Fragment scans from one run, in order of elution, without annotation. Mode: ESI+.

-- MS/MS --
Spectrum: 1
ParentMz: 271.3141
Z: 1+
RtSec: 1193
m/z	rel. int. (%)
66.9014	43
68.0380	55
81.0168	40
97.0780	11
98.1135	21
104.0627	25
116.0329	6
123.0887	20
128.0564	10
135.1772	46
140.1273	48
149.1560	100
152.1995	37
165.0014	9
177.1576	11
211.2651	50
240.1366	47
253.2514	5
254.2350	29

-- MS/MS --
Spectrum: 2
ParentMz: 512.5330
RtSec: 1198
m/z	rel. int. (%)
184.0741	6
196.0469	3
221.0309	3
236.1980	3
242.2498	6
258.3074	4
259.3133	7
270.3077	39
271.3135	55
278.2253	4
288.3171	17
288.8551	3
288.8884	4
289.3246	100
315.9780	4
324.1694	4
398.0887	3
436.2958	3
495.5312	10
512.5338	22

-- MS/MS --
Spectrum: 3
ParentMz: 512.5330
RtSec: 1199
m/z	rel. int. (%)
242.2200	6
259.2617	4
270.2757	6
271.2776	100
288.3473	3
289.2935	31
483.4158	11
495.5108	73

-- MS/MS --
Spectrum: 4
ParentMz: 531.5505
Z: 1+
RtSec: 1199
m/z	rel. int. (%)
105.0007	6
259.3151	12
269.7306	3
271.3137	100
286.0511	2
289.3253	15
291.9354	3
314.3190	3
316.6743	3
329.3268	2
349.6935	3
352.4105	2
387.1203	3

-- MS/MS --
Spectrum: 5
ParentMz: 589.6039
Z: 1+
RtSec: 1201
m/z	rel. int. (%)
123.0577	4
135.1109	7
149.1831	12
220.1084	15
247.2354	13
251.3148	12
265.2384	13
286.0462	13
309.7119	11
347.9562	15
357.4261	12
361.4145	4
451.4652	5
472.3128	6
513.5297	40
529.8391	18
531.4432	100
532.0658	13
533.5562	10
545.4528	15
553.5386	15
571.5664	25

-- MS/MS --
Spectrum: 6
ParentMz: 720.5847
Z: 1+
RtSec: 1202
m/z	rel. int. (%)
183.9869	100
184.9892	32
186.0049	14

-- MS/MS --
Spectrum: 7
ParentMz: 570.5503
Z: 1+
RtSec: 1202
m/z	rel. int. (%)
121.0051	5
123.0764	6
135.0553	11
137.0487	6
149.0520	8
151.1188	4
153.1435	3
158.1138	3
163.1360	3
172.1820	4
207.1957	3
225.1640	44
254.2481	20
271.2911	5
272.2624	100
283.2319	2
328.3839	13
496.4433	11
514.5163	2

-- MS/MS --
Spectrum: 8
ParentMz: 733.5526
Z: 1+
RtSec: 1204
m/z	rel. int. (%)
120.9668	55
145.9986	5
164.0093	100
184.0744	8
225.2228	3
272.2983	4
401.2092	4
419.2195	3
448.2842	8
570.5508	86
592.5328	80
610.5437	3
690.5101	18
733.5515	4

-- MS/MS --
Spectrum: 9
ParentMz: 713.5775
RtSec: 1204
m/z	rel. int. (%)
184.0733	2
225.2225	3
226.2254	3
272.2974	3
273.2999	3
570.5508	6
571.5516	12
572.5569	100

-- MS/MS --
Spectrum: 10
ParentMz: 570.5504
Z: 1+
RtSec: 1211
m/z	rel. int. (%)
121.0132	5
123.0630	5
135.1075	8
137.0854	5
144.1639	3
149.0953	8
151.1303	4
153.1113	4
158.1114	4
163.0501	2
173.1621	2
207.1890	3
225.1545	48
253.3081	2
254.2357	19
272.2447	100
328.3780	20
371.1299	2
496.4987	10
514.5291	2
553.5041	5

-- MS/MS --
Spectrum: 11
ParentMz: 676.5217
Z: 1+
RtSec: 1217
m/z	rel. int. (%)
95.0865	3
97.1017	3
121.1020	3
122.1057	2
135.1177	5
149.1336	3
219.2131	2
237.2225	4
266.2850	6
267.2891	7
268.2922	3
311.2601	67
312.2632	100
313.2662	66
364.2638	8
365.2665	15
366.2693	8
535.5158	4

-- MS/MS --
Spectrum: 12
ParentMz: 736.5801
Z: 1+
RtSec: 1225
m/z	rel. int. (%)
184.0538	3
184.0743	100
185.0779	26
186.0786	11

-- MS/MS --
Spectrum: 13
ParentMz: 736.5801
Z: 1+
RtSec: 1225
m/z	rel. int. (%)
184.0269	100
185.0153	28
186.0159	11

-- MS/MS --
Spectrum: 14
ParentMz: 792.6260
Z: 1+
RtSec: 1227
m/z	rel. int. (%)
184.0361	27
606.5361	4
607.6638	23
651.5701	100
733.5798	29
734.6263	81
749.6042	9
774.7715	3

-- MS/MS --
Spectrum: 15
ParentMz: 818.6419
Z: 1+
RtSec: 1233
m/z	rel. int. (%)
184.0103	100
478.4373	3
480.3731	6
578.4013	13
633.6591	6
677.5146	24
758.7661	4
759.6097	3
760.6041	79

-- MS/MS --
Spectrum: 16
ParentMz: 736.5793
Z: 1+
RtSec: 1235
m/z	rel. int. (%)
184.0505	2
184.0743	100
185.0779	26
186.0787	11

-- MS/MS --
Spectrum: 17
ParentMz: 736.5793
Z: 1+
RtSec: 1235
m/z	rel. int. (%)
184.0325	100
185.0352	31
186.0256	12

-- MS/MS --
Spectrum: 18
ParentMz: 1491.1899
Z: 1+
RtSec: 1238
m/z	rel. int. (%)
730.7028	9
731.6305	54
745.6827	3
760.5966	82
761.6265	3
774.6346	10
943.5854	100
944.4622	2
1432.0630	2

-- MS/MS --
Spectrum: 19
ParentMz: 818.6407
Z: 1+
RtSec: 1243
m/z	rel. int. (%)
184.1368	11
633.6423	15
677.7398	7
759.1411	4
760.6025	100

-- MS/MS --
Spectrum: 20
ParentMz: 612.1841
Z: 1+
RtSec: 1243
m/z	rel. int. (%)
91.0579	15
149.0457	23
167.0564	13
221.0856	26
222.0862	8
223.0825	11
239.0964	28
240.0972	9
241.0933	14
281.0534	9
285.0113	33
286.0117	15
287.0088	26
299.0635	22
300.0638	10
301.0610	21
355.0719	63
356.0725	43
357.0698	100
402.9850	12
417.0382	13
420.9957	13

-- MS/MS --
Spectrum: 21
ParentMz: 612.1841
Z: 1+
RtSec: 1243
m/z	rel. int. (%)
221.1538	6
223.0642	3
267.0123	3
269.0638	2
281.0685	4
282.0169	3
283.0737	5
355.0584	63
356.0767	45
357.0707	100
371.0766	3
372.1885	2
373.1058	4
578.9383	8

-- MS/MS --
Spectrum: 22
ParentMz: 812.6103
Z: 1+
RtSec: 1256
m/z	rel. int. (%)
183.9840	100
184.9892	16
185.9695	4
530.3027	2
627.5635	4
628.5078	8
725.4978	2
751.6361	19
752.5170	65
753.4602	20
768.4267	2
769.5178	2

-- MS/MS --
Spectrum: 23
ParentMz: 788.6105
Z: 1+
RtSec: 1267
m/z	rel. int. (%)
184.0382	100
185.0408	21
186.0370	8
441.3354	4
506.3279	8
745.5347	4

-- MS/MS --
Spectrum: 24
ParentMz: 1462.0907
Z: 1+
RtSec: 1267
m/z	rel. int. (%)
577.5829	45
603.6895	100
670.6308	7
718.4097	77
740.8500	14
744.7131	98
756.7070	21
762.5606	8
877.6420	2
1092.0613	17
1192.5889	8
1197.8654	7
1393.8033	16

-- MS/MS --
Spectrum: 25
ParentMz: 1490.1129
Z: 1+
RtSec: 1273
m/z	rel. int. (%)
603.5210	48
604.5040	100
605.7286	22
733.9283	24
745.5834	79
746.5719	10
749.5807	11
760.4316	2
923.5334	9

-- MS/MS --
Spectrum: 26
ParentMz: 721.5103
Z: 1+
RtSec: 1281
m/z	rel. int. (%)
184.0711	100
185.0869	13
580.6442	18
597.6152	4

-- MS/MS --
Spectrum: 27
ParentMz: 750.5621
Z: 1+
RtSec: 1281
m/z	rel. int. (%)
146.9829	3
164.0099	3
184.0745	100
185.0781	24
186.0790	9

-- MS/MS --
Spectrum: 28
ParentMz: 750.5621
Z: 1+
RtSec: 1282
m/z	rel. int. (%)
164.0663	4
184.0412	100
185.0979	21
186.1320	7
359.2742	3
364.3455	8
386.4673	3
387.3760	12
392.3794	19
511.4735	2
587.9341	2
607.6853	5
608.6076	5
609.6302	8
625.6351	19
626.6564	36
651.6949	4
652.4915	3
663.5238	28
706.4545	48
707.5114	41
732.8563	5

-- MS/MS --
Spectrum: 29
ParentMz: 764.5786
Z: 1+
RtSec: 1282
m/z	rel. int. (%)
280.3141	4
361.1836	5
378.2468	100
387.2539	50
404.2594	16
510.2972	2
623.4676	3
663.4873	3
746.5322	14

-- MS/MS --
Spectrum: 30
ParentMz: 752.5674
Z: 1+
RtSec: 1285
m/z	rel. int. (%)
184.0410	2
363.3652	35
364.3005	57
389.3730	33
390.3180	100
391.2297	3
611.5732	28
665.5821	2
693.6111	3
708.6807	3
709.6077	2
734.5980	25

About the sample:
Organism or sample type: Homo sapiens
Acquired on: LTQ Orbitrap Velos
Preparation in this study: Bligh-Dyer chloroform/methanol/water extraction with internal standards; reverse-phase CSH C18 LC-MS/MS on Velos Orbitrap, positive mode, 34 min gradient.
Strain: HEK293T
Treatment: viral protein NSP11 plasmid
Time: 48 h
Material: cells
Title: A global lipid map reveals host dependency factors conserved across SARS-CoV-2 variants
